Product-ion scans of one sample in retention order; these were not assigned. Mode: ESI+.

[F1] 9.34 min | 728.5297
**Large (> 15 %)** 184.075, 337.277
**Small (≤ 15 %)** 86.098, 95.088, 123.119, 125.000, 146.983, 164.991, 185.079, 320.867, 338.279, 339.294, 340.297, 362.280, 390.280, 523.478, 524.482, 542.506, 544.513, 545.461, 546.462, 585.529, 666.491, 668.510, 669.453, 670.464, 725.509, 728.523

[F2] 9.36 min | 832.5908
**Large (> 15 %)** 86.098, 146.983, 184.074, 625.525, 647.510, 648.511, 649.523, 650.530, 771.504, 772.512, 773.516, 774.522, 830.579, 832.595
**Small (≤ 15 %)** 164.995, 226.952, 339.298, 341.312, 489.239, 626.533, 627.539, 628.543, 648.578, 651.539, 652.542, 770.496, 775.529, 776.534

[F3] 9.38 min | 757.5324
**Large (> 15 %)** 146.983, 184.075, 757.531
**Small (≤ 15 %)** 86.098, 95.087, 125.002, 164.993, 185.079, 226.954, 239.238, 441.242, 549.495, 550.492, 551.508, 552.507, 571.479, 572.481, 573.495, 574.500, 575.505, 695.472, 696.473, 697.488, 698.493, 699.500, 754.543, 755.465, 755.549

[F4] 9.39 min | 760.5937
**Large (> 15 %)** 184.075, 757.531, 758.032
**Small (≤ 15 %)** 125.001, 146.983, 185.080, 186.081, 226.951, 551.511, 552.510, 574.493, 698.490, 758.535, 759.039, 760.596

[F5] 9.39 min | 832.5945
**Large (> 15 %)** 146.983, 184.075, 647.510, 648.511, 649.524, 650.531, 771.505, 772.503, 773.516, 774.521, 830.575, 831.076, 832.590
**Small (≤ 15 %)** 86.098, 185.077, 208.001, 226.953, 341.307, 489.243, 625.530, 626.533, 627.543, 628.549, 629.555, 651.540, 775.535, 776.530, 830.488

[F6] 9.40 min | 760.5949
**Large (> 15 %)** 184.075, 757.532, 758.033
**Small (≤ 15 %)** 125.002, 146.983, 185.078, 186.081, 226.952, 552.506, 574.495, 575.509, 698.492, 758.536, 759.035, 760.593

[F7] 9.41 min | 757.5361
**Large (> 15 %)** 146.983, 184.075, 757.531
**Small (≤ 15 %)** 86.099, 125.001, 164.995, 185.078, 226.951, 239.238, 549.497, 550.494, 551.513, 552.507, 571.477, 572.477, 573.489, 574.490, 695.472, 696.477, 697.483, 698.487, 754.545, 755.552

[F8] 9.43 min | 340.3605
**Large (> 15 %)** 340.361
**Small (≤ 15 %)** 88.077, 338.342

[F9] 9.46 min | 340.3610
**Large (> 15 %)** 88.076, 340.361
**Small (≤ 15 %)** 184.887, 338.347

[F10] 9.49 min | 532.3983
**Large (> 15 %)** 319.149, 375.212, 376.216, 431.276, 432.278, 487.339
**Small (≤ 15 %)** 90.978, 158.967, 184.888, 226.957, 377.233, 431.209, 488.340

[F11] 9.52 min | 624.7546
**Large (> 15 %)** 622.037, 623.042, 624.758
**Small (≤ 15 %)** 158.967, 216.923, 226.953, 331.959, 393.975, 413.974, 415.976, 455.992, 475.997, 477.996, 540.011, 541.008, 558.020, 622.428

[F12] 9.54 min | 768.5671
**Large (> 15 %)** 184.075, 226.954, 341.308, 627.544, 628.548
**Small (≤ 15 %)** 86.097, 95.087, 109.101, 131.088, 133.104, 146.982, 158.964, 185.080, 203.183, 267.272, 330.285, 342.312, 361.281, 362.933, 627.438, 629.555, 630.563, 707.506, 710.524, 766.182, 766.515, 766.578, 766.851

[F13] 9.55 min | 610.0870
**Large (> 15 %)** 104.108, 184.076, 282.283, 299.309, 310.314, 327.341, 565.573, 608.470, 610.082
**Small (≤ 15 %)** 185.078, 200.951, 281.289, 309.328, 311.314, 566.578, 590.458

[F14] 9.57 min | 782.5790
**Large (> 15 %)** 184.075, 782.580
**Small (≤ 15 %)** 86.098, 125.000, 146.983, 185.078, 575.508, 577.522, 578.531, 597.495, 598.496, 599.506, 600.513, 721.487, 722.492, 723.500, 724.507, 780.562, 780.855

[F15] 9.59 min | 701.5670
**Large (> 15 %)** 184.075, 226.953, 337.278
**Small (≤ 15 %)** 125.002, 158.966, 185.078, 279.272, 306.284, 338.279, 339.293, 362.932, 364.264, 559.520, 561.530, 698.131, 698.457, 699.364

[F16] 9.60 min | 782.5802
**Large (> 15 %)** 146.983, 184.075, 782.578
**Small (≤ 15 %)** 86.098, 125.001, 164.993, 185.078, 575.511, 576.515, 577.524, 578.529, 597.491, 598.497, 599.506, 600.512, 721.490, 722.493, 723.499, 724.507, 780.561

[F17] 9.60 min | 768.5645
**Large (> 15 %)** 184.075, 226.953, 341.309, 627.544, 628.545, 766.183, 766.515, 766.850
**Small (≤ 15 %)** 86.098, 90.979, 119.085, 123.118, 146.984, 158.966, 164.011, 185.077, 203.182, 204.187, 267.277, 330.283, 342.313, 361.278, 362.923, 625.527, 629.550, 630.560, 707.516, 765.508

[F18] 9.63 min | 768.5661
**Large (> 15 %)** 184.074, 226.954, 341.309, 627.542, 628.547, 766.519
**Small (≤ 15 %)** 91.056, 95.089, 107.085, 109.103, 133.101, 146.984, 203.180, 267.271, 310.311, 330.280, 331.283, 342.311, 361.277, 362.930, 395.313, 430.920, 628.487, 629.551, 707.523, 710.517, 766.179, 766.851

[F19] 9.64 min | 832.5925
**Large (> 15 %)** 146.983, 184.074, 647.506, 648.508, 649.524, 650.526, 771.504, 772.505, 773.517, 774.516, 830.578, 832.594
**Small (≤ 15 %)** 86.099, 164.995, 207.998, 216.925, 218.925, 226.953, 341.310, 362.936, 489.251, 548.319, 625.532, 627.542, 629.560, 650.607, 651.537, 775.527

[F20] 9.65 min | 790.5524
**Large (> 15 %)** 184.075, 649.525, 787.053, 790.547
**Small (≤ 15 %)** 86.097, 120.968, 146.982, 164.009, 185.079, 226.953, 341.306, 607.517, 627.544, 628.544, 647.510, 648.515, 650.536, 651.539, 652.545, 731.511, 747.509, 748.503, 766.510, 786.552, 787.552, 788.054, 788.571, 788.623

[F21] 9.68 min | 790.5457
**Large (> 15 %)** 184.075, 649.525
**Small (≤ 15 %)** 86.097, 120.968, 125.000, 146.983, 164.009, 185.079, 226.953, 603.541, 605.561, 627.544, 628.547, 647.510, 648.513, 650.527, 651.536, 652.541, 731.515, 747.504, 748.503, 786.552, 787.051, 787.549, 788.062, 788.557, 788.623, 790.553

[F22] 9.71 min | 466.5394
**Large (> 15 %)** 466.540
**Small (≤ 15 %)** 129.987

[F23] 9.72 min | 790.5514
**Large (> 15 %)** 164.010, 184.075, 647.510, 649.523, 790.545
**Small (≤ 15 %)** 120.968, 146.983, 185.079, 226.953, 341.306, 463.224, 603.534, 627.547, 648.517, 650.536, 651.540, 653.562, 729.489, 730.494, 731.500, 747.503, 748.505, 786.557, 787.059, 787.548, 787.608, 788.567, 788.622

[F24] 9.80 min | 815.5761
**Large (> 15 %)** 184.075, 812.532, 815.573
**Small (≤ 15 %)** 86.096, 125.001, 146.983, 185.076, 186.079, 207.996, 226.953, 349.221, 463.223, 506.360, 627.549, 628.548, 755.506, 771.178, 811.618, 812.627, 813.528, 813.639

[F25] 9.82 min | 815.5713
**Large (> 15 %)** 184.075, 812.523, 815.571
**Small (≤ 15 %)** 146.984, 164.009, 167.981, 185.078, 208.004, 226.957, 528.252, 627.535, 629.564, 721.476, 755.502, 756.511, 759.541, 780.585, 781.560, 812.629, 813.530

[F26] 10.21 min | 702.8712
**Large (> 15 %)** 158.968, 184.076, 226.953, 362.930
**Small (≤ 15 %)** 129.987, 216.923, 265.961, 294.946, 430.920, 682.802, 700.474, 701.314

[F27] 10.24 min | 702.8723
**Large (> 15 %)** 158.965, 184.074, 226.953
**Small (≤ 15 %)** 90.978, 200.952, 265.965, 294.943, 362.928

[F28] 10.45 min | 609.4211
**Large (> 15 %)** 200.953, 609.418
**Small (≤ 15 %)** 90.978, 129.989, 158.966, 197.975, 226.952, 265.964

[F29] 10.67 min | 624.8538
**Large (> 15 %)** 158.966, 216.924, 226.953, 622.036
**Small (≤ 15 %)** 80.949, 90.978, 129.989, 197.973, 218.921, 227.955, 265.963, 352.892, 354.902, 415.977, 540.009, 558.018, 623.041

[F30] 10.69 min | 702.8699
**Large (> 15 %)** 158.965, 226.953
**Small (≤ 15 %)** 90.976, 129.988, 184.075, 197.976, 216.926, 227.956, 243.948, 265.963, 294.941, 304.974, 362.930, 430.919

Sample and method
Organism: Mus musculus
Instrument: impact
Preparation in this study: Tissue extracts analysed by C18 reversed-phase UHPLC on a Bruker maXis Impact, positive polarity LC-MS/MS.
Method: C18 RP-UHPLC positive maXis Impact
Material: cervix
MassIVE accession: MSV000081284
